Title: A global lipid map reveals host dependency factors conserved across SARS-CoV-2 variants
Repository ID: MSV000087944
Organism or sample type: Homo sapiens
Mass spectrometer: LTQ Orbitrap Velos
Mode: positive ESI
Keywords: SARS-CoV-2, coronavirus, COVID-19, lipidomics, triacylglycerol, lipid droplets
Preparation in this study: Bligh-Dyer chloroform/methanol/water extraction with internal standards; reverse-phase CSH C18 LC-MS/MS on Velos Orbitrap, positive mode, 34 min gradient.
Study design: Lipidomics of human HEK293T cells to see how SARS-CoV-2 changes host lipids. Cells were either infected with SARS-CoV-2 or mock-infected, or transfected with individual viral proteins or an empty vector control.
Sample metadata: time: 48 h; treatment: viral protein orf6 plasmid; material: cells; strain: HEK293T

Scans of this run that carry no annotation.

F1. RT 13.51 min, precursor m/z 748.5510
Vs (>60%)	183.9920,522.3379
S (25-60%)	476.3155,494.3671,504.3860,730.5867
W (<5%)	308.3328,356.2658,491.3585,496.4258,523.2852,607.6806,663.0935,666.9685,688.4633,689.9648,690.9672,731.7328,739.6461

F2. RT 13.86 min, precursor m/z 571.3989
Vs (>60%)	553.4319,554.5192
M (5-25%)	203.1434,220.8354,263.1890,267.3177,272.3008,313.3600,325.3126,341.1832,369.2751,383.4431,436.9606,489.0371,489.8271,497.3464,511.0684,515.6024,529.2618,560.7197,562.7946,563.4343

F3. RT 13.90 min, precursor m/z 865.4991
Vs (>60%)	509.2167
S (25-60%)	463.2429
M (5-25%)	527.2542
W (<5%)	464.2540,481.4679,510.3118,847.4147

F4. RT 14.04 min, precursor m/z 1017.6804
Vs (>60%)	311.2119,901.4193,932.0221,933.0540,960.5906,999.9063
S (25-60%)	426.9857,577.3765,589.0822,674.9099,719.5584,731.2209,746.4321,800.6762,859.3472,865.9581,877.6918,902.0568,949.4767,957.3263,958.1708,982.8721

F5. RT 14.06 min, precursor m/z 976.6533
Vs (>60%)	623.0798
S (25-60%)	457.1536,678.6237,679.3660
M (5-25%)	513.2128,563.2073,569.3418,621.6948,675.5299,677.1788,734.3013,735.2471
W (<5%)	619.3926,623.9041,625.5374,680.5353,681.5189,731.4583,733.0463,790.0541,791.1168,918.1531

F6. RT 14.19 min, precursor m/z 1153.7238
Vs (>60%)	1093.6411,1153.7393
S (25-60%)	767.7094,979.9490,1008.5461,1038.1798,1053.8618,1069.1855,1071.5162,1109.6371,1135.6600
M (5-25%)	546.4396,603.6497,792.7131,798.4286,799.5952,858.9601,968.7482,1007.4471,1012.9446,1079.4497,1110.5371

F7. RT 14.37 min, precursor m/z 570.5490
Vs (>60%)	272.2865
S (25-60%)	225.1907,553.4830
M (5-25%)	123.1413,135.0696,149.1700,163.1949,207.2336,254.2907,328.2934,496.5330
W (<5%)	121.1293,137.0928,144.1467,151.1133,281.3134,327.2753,371.0573,378.0044,488.4136,489.1847,552.4066

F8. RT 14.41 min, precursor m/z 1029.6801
Vs (>60%)	947.4995
S (25-60%)	751.3853,825.5359,899.7596,961.2387
M (5-25%)	319.9443,509.2708,575.6180,729.4501,765.6704,787.2316,798.6298,807.0460,848.3769,900.6503,922.8572,968.0578,968.9896,969.7261,972.5234,983.6063,986.2821

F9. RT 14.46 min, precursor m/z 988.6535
Vs (>60%)	635.1076
S (25-60%)	469.1766,691.0679,747.1557
M (5-25%)	525.3341,581.3567,633.0604,633.8764,689.9250
W (<5%)	563.2638,619.3823,632.0756,637.3625,675.4263,688.9150,691.9265,692.8546,693.5176,731.5373,745.2167,746.2581,803.4851

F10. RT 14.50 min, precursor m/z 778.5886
Vs (>60%)	183.9900
M (5-25%)	185.0480,186.0747,593.4721,637.6097,693.5987,744.4445,760.5789
W (<5%)	300.7344,423.3215,478.6840,521.5124,522.3021,577.6810,614.1968,620.0742,664.5165,694.6063,720.4503,721.3774,751.2928,761.5847

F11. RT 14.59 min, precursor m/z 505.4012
Vs (>60%)	496.6990
S (25-60%)	487.3026,488.3909
M (5-25%)	109.1296,293.3390,295.3340,318.8202,322.3514,329.3380,351.3540,355.1387,362.8755,370.8423,423.0192,431.5019,433.9504,444.3533,445.5177,463.5116,469.5235,471.1872,497.4668

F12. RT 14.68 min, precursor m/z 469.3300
Vs (>60%)	329.2357
M (5-25%)	223.0628,411.2747,412.2408,427.2043,452.3405,457.7111,460.9475
W (<5%)	129.0749,130.1075,279.0741,311.1512,318.1996,331.0211,337.1862,339.1943,366.4491,367.3585,382.2085,385.2690,387.3693,400.8089

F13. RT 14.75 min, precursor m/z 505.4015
Vs (>60%)	487.3719,488.4628,496.9632
M (5-25%)	233.2483,235.2701,239.0524,329.3464,333.9021,347.2950,371.3621,377.7980,405.3723,407.3052,417.4146,421.0579,423.2271,445.3311,447.3377,449.2699,460.9891,475.3700,486.4513

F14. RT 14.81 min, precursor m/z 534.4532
Vs (>60%)	516.8137
S (25-60%)	447.4882,473.9261,476.3261,489.3173,516.1186,517.6688
M (5-25%)	187.1993,252.2308,271.3394,372.3213,404.4908,422.4677,424.4280,435.4474,443.4848,449.1853,451.3409,453.1238,456.5009,475.4707,525.6189

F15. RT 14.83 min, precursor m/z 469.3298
Vs (>60%)	329.2300
M (5-25%)	409.4899,451.5424,452.5274
W (<5%)	171.0378,279.3467,283.0604,284.2993,294.3447,306.6909,315.3699,324.9906,327.6750,353.0883,365.3488,370.3305,384.3180,408.8416,412.3434,423.6700,439.3901,460.9738

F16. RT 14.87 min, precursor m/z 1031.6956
Vs (>60%)	761.7712,953.1860,1012.7479,1014.8600
S (25-60%)	279.1123,683.5403,701.7811,742.8613,820.4734,882.1593,908.5488,914.4099,915.2209,946.3088,970.7214,971.8557,995.6897,999.7318,1001.6969
M (5-25%)	887.8191,939.5389,1014.0608

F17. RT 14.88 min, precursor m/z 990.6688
Vs (>60%)	637.2334
S (25-60%)	471.1990,583.3461,636.3597,693.1950,749.0362
M (5-25%)	527.2293,563.3132,619.2307,635.1514,675.4507,691.1346,692.4239,747.4451,805.1641
W (<5%)	638.2257,639.4348,691.7841,693.9810,695.5202,731.5094,803.9589

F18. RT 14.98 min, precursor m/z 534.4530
Vs (>60%)	516.2681,517.3808
S (25-60%)	447.3514,453.0466,522.4658
M (5-25%)	227.1714,250.3056,274.2124,323.3566,349.2845,398.9179,435.2781,458.4696,465.9409,467.3271,473.8854,475.4824,481.3673,505.2886,506.6158,525.2977,525.9396

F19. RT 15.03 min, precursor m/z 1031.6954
Vs (>60%)	971.6182
S (25-60%)	308.9235,379.4240,468.2925,631.5634,752.7155,897.6888,909.6868,946.4575,949.6090,969.3749,995.7200,1009.1276
M (5-25%)	413.0001,438.9528,515.2191,591.4692,857.6986,873.8005,903.7322,963.5342,988.2819

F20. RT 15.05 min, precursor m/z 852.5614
Vs (>60%)	184.0738
M (5-25%)	286.9913,765.4521
W (<5%)	124.1330,125.0000,161.9529,242.1140,267.1411,311.7283,324.0080,331.8626,351.7499,441.2025,651.7874,672.3463,678.2680,799.8530,819.1641

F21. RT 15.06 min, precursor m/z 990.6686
Vs (>60%)	637.0994
S (25-60%)	471.2684,583.2723,693.3422,749.1793
M (5-25%)	527.2454,563.1912,619.2378,634.9366,635.6658,690.6950,691.6223,692.5018,695.4499,879.6496,905.5833
W (<5%)	639.4132,731.4095,748.1454,805.2324,954.3105,972.7021

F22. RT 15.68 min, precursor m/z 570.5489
Vs (>60%)	272.2487
S (25-60%)	225.1352
M (5-25%)	121.0400,123.0675,135.0441,149.0408,207.2004,254.2596,328.3072,496.5063,553.4131
W (<5%)	125.0560,137.0986,139.0653,151.0748,153.1342,158.1497,163.1238,198.2140,271.2981,514.5353,552.5165

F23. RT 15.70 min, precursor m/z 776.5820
Vs (>60%)	522.3885
S (25-60%)	184.0201,504.4099
M (5-25%)	717.5201,758.5261
W (<5%)	593.5583

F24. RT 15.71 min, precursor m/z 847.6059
Vs (>60%)	459.2968,509.3930,829.7542
S (25-60%)	411.4990,462.3472,491.1313,505.1044,506.4155,507.3899,517.2851,575.4080,587.5464,662.7017,701.7836,735.6401,762.7715,787.3723,788.6854,790.7076,811.6060,817.1229,830.3752

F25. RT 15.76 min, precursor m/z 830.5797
Vs (>60%)	743.4752
S (25-60%)	570.4542,771.7147,812.5803
M (5-25%)	184.1212,442.5018,463.2491,475.2346,539.2966,548.4219,576.2979,610.4474,623.4101,645.5621,647.5372,655.5229,744.5289,745.7187,748.9671,756.5905,770.4907,772.4905

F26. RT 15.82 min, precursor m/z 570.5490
Vs (>60%)	272.3020
S (25-60%)	225.2175
M (5-25%)	123.0698,135.0962,149.1467,151.0863,254.2805,328.3245,496.6952
W (<5%)	121.0448,125.1237,137.0533,153.0998,165.2036,172.2059,207.2359,283.3240,292.2341,330.3852,496.0841,514.5677,553.5187

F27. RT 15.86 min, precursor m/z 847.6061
Vs (>60%)	282.9783,459.1168,506.2532,648.5716,788.6383,789.4605
S (25-60%)	222.0225,222.9390,462.4517,463.2330,481.3574,485.5655,491.0625,507.2072,509.2607,557.3372,647.7532,655.9215,726.5175,768.5258,784.7612,829.1244

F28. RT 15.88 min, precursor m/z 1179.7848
Vs (>60%)	592.2659,825.2291,874.6910,896.4579,914.6195,980.3752,1012.4962,1135.8165,1149.9928
S (25-60%)	463.6563,523.3959,695.7385,823.6780,852.3816,897.8509,902.9174,937.5992,1105.7593,1119.8129,1162.1450
M (5-25%)	689.6464,797.5279

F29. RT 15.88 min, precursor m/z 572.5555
Vs (>60%)	272.2647,273.2956
S (25-60%)	225.1932,226.1752,274.2790
M (5-25%)	121.1077,123.1181,135.1214,136.0789,137.0600,149.0746,151.1446,153.0903,158.1071,173.0973,227.1964,254.2929,255.3081,256.3173,328.3544,497.5967,498.5638

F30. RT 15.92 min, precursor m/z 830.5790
Vs (>60%)	743.5187,772.6697
M (5-25%)	266.0337,371.4464,504.2512,565.5176,570.6791,571.8708,575.7465,588.6043,645.5886,744.8906,754.3931,756.5149,771.5824,774.7545,787.7538,811.8629,812.6694,813.6694
W (<5%)	459.3371,749.3472

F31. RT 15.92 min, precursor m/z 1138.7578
Vs (>60%)	563.2292,619.2920,675.3550,731.4172
S (25-60%)	219.1751,787.4793,843.5405
M (5-25%)	163.1120,205.1233,286.9916,415.1758,471.2401,527.3041,711.2864,729.2881,767.3488,874.5522,899.6184
W (<5%)	149.0604,172.0137,356.0919,832.5101

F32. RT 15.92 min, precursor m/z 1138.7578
Vs (>60%)	729.1168,731.4315,785.0926,841.2078
S (25-60%)	563.2381,619.2912,675.3945
M (5-25%)	727.7285,783.7462,787.4047,839.6573,840.2787,843.5689,896.8134,897.4825
W (<5%)	726.9548,782.8115,785.9845,838.6515,842.1866,895.6904,953.4105

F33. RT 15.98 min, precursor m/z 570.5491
Vs (>60%)	272.3263
S (25-60%)	225.1965
M (5-25%)	122.9922,135.1354,149.1038,254.2917,328.3333,496.7076,570.5432
W (<5%)	121.0539,125.1188,137.1460,151.1060,153.1329,207.2127,253.2225,283.2981,371.3214,496.0492,514.5897,552.6287,553.5446

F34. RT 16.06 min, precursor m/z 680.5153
Vs (>60%)	184.0739
S (25-60%)	185.0774
M (5-25%)	186.0782
W (<5%)	125.0004,184.0978

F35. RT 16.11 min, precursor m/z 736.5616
Vs (>60%)	595.4628
M (5-25%)	184.1655,340.4220,341.3149,677.7025,678.6233,718.6445
W (<5%)	463.3627,466.1331,481.3723,663.4933,693.1439,706.5826,719.6456

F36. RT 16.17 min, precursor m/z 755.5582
Vs (>60%)	184.0738
S (25-60%)	570.5488
M (5-25%)	185.0773,514.4587,638.4529
W (<5%)	95.0851,109.1006,225.2217,272.2960,299.2582,323.9779,324.0725,346.3352,359.3293,394.3701,424.0626,490.5822,606.8558,654.7461,694.1771,697.5310,708.9578

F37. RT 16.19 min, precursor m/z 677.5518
Vs (>60%)	184.0739
S (25-60%)	185.0776
M (5-25%)	186.0784
W (<5%)	91.0192,294.2865,298.0455,310.3150,321.9473,362.1379,391.8822,391.9887,578.3029,595.2617

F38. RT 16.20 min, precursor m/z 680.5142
Vs (>60%)	184.0739
S (25-60%)	185.0775
M (5-25%)	186.0783
W (<5%)	680.5220

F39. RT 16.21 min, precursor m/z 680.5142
Vs (>60%)	184.0385
S (25-60%)	185.0237
M (5-25%)	186.0109
W (<5%)	451.2809,662.3669,663.3993

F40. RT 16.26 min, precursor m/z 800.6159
Vs (>60%)	617.4550
S (25-60%)	146.9823,712.4913,713.4933
M (5-25%)	184.0737,340.2936,461.2551,595.4733,741.4454
W (<5%)	185.0750,206.8303,292.7122,304.2782,360.1056,414.8197,453.7271,459.2477,460.2529,572.1706,592.7480,616.5012,734.8247

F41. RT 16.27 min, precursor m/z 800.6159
Vs (>60%)	741.5193
S (25-60%)	712.6078
M (5-25%)	459.2617,460.3472,461.3227,617.5573,713.5648,740.6749
W (<5%)	230.9618,462.2895,570.6086,646.6672,742.2763,781.5896,782.7275

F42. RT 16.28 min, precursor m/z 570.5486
Vs (>60%)	272.3051
S (25-60%)	225.1974
M (5-25%)	121.0465,135.1351,254.2853,328.3872,496.5297
W (<5%)	123.1428,125.0961,137.1495,139.0462,149.1370,153.1581,163.1943,173.1786,207.1942,223.1492,299.2814,310.3560,514.5274

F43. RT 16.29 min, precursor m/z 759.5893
Vs (>60%)	503.1331,700.4883,716.4579
S (25-60%)	283.1268,339.1694,433.2568,447.2823,458.3468,510.5800,564.1531,573.6339,576.5798,699.4552,701.6371
M (5-25%)	352.2372,372.2226,461.2645,475.3265,492.3453,574.8434,624.5132,661.6107

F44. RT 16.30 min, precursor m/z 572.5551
Vs (>60%)	272.2870,273.2968
S (25-60%)	225.1748,226.1985
M (5-25%)	121.1043,123.1202,134.9825,136.1452,137.1712,149.0830,150.1394,151.1000,153.1534,207.1298,227.2865,254.2320,255.2516,256.2795,274.2886,328.3829,329.3336
W (<5%)	172.1696

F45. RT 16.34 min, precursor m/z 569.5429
Vs (>60%)	271.2613
S (25-60%)	225.2086
M (5-25%)	123.1645,135.0839,253.3174,495.5715
W (<5%)	121.0784,125.1507,137.1669,149.1227,151.1874,163.1886,171.2064,185.1554,207.2158,237.2137,281.3063,513.6967,551.5134

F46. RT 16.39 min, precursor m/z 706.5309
Vs (>60%)	184.0140
S (25-60%)	185.0042
M (5-25%)	186.0177
W (<5%)	582.5123

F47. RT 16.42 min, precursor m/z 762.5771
Vs (>60%)	184.0736
M (5-25%)	577.5143
W (<5%)	91.0830,138.8958,141.8595,181.1004,189.8303,206.0459,324.3360,480.3104,646.6148,653.0316,659.5474,679.7955,722.4865

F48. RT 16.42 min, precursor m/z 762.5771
Vs (>60%)	621.5963
S (25-60%)	184.1584,550.3984,704.7081
M (5-25%)	476.4432,522.0718,572.5947,575.5745,577.5621,703.6944,744.7426
W (<5%)	452.4072,491.4170,498.3052,509.3809,563.6492,576.5344,578.2440,619.3543,620.3324,727.7887,743.9954

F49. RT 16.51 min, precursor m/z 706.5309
Vs (>60%)	184.0740
S (25-60%)	185.0777
M (5-25%)	186.0784
W (<5%)	125.0004,184.0984

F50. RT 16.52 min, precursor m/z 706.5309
Vs (>60%)	184.0853
S (25-60%)	185.0930
M (5-25%)	186.0593

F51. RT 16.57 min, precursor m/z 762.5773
Vs (>60%)	184.0737
M (5-25%)	337.2723,621.4903
W (<5%)	150.9579,216.9378,250.9712,273.8798,292.2535,307.6660,316.3658,448.8759,457.7654,462.5634,463.2054,482.3501,498.5896,534.3694,570.8311,581.8208,601.3596,685.2345,736.2059

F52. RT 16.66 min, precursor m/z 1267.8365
Vs (>60%)	575.3494,777.5359,1057.2391,1191.8884,1209.9155,1211.9474,1250.3138
S (25-60%)	564.2983,649.1184,989.3697,1095.1620,1209.1140,1223.1384,1224.1199,1227.1995,1249.3116
M (5-25%)	932.4860,969.8809,1052.5961,1097.9678,1159.2883,1232.9982

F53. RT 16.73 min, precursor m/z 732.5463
Vs (>60%)	184.0560
S (25-60%)	185.0621
M (5-25%)	186.0757
W (<5%)	494.4041,495.4641

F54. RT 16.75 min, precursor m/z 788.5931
Vs (>60%)	184.0737
M (5-25%)	90.0903,132.8729,145.0019,154.0777,180.9509,185.0782,219.1770,226.9811,227.9849,287.8129,388.3375,391.2283,487.7791,558.2484,592.4747,732.6427

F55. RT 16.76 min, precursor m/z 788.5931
Vs (>60%)	730.6697
S (25-60%)	603.6609,647.7233,728.8168,729.6725
M (5-25%)	184.1053,367.2910,450.4689,577.6757,589.7444,601.5817,602.7671,605.6466,610.5573,626.5565,645.5391,752.5126,769.9227,770.8915,771.7297
W (<5%)	733.0336,772.7213

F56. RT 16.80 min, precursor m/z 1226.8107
Vs (>60%)	1097.5995,1153.7769
S (25-60%)	1041.5569,1152.9995
M (5-25%)	931.6392,985.5799,1096.3929
W (<5%)	293.1815,637.3835,731.4801,819.6654,843.6085,875.6478,899.7701,929.5190,984.4696,1040.2758,1079.6818,1098.6337,1151.6023,1154.6815,1209.6423

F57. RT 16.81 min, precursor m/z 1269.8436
Vs (>60%)	1041.4304,1099.6393
S (25-60%)	695.1743,751.5284,877.5757,907.6099,929.4390,930.3703,932.7373,985.6389,986.6437,989.9628,1042.6956,1098.8346,1154.5049,1190.0719,1225.3601,1241.1440
M (5-25%)	293.0814,741.4655,875.1941,1097.1763

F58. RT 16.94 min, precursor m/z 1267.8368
Vs (>60%)	283.0177,726.4335,931.7215,958.8964,1011.3628,1041.7461,1135.8947,1153.6643,1191.7122,1250.9742
S (25-60%)	455.9175,595.2634,636.4146,673.1406,727.6027,969.4442,995.8459,1003.6217,1014.7472,1039.1445,1040.5485
M (5-25%)	988.4548

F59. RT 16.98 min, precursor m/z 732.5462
Vs (>60%)	184.0135
M (5-25%)	185.0217,185.9991
W (<5%)	672.5415,673.5116

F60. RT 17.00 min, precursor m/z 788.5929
Vs (>60%)	184.0734
M (5-25%)	109.8778,124.0553,145.0282,158.8753,233.2699,246.9616,266.0406,298.8630,324.0036,481.7465,516.8289,534.8723,554.9001,596.3235,630.1174,663.5637,669.9722,683.1830,684.3327,686.2792,698.7513

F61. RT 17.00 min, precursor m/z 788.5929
Vs (>60%)	730.5442
S (25-60%)	184.0524,603.6465,647.5395,770.7014,788.5904
M (5-25%)	340.0462,504.4766,577.5968,602.6435,646.7678,668.1342,706.3796,728.4322,729.5270,745.5523,770.0229,771.6796
W (<5%)	308.3230,589.6823,665.5831,727.4719

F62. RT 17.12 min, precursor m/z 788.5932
Vs (>60%)	603.6829,647.5347,730.5742
S (25-60%)	184.0904
M (5-25%)	589.7562,729.6032,732.6349,745.4125,788.5931
W (<5%)	210.9389,262.2223,441.4542,449.2812,457.2769,475.2991,506.3030,602.8853,706.6593,731.6568,733.7173,770.7564,771.7304

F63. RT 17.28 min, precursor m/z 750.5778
Vs (>60%)	609.5818,692.5316
S (25-60%)	184.0627
M (5-25%)	392.3580,496.3757,691.5555,732.6683
W (<5%)	172.0525,185.1287,280.0450,311.2007,341.3813,433.2545,440.2612,497.1131,499.0817,551.5547,610.4401,652.7539,697.8529,707.4496,733.4817
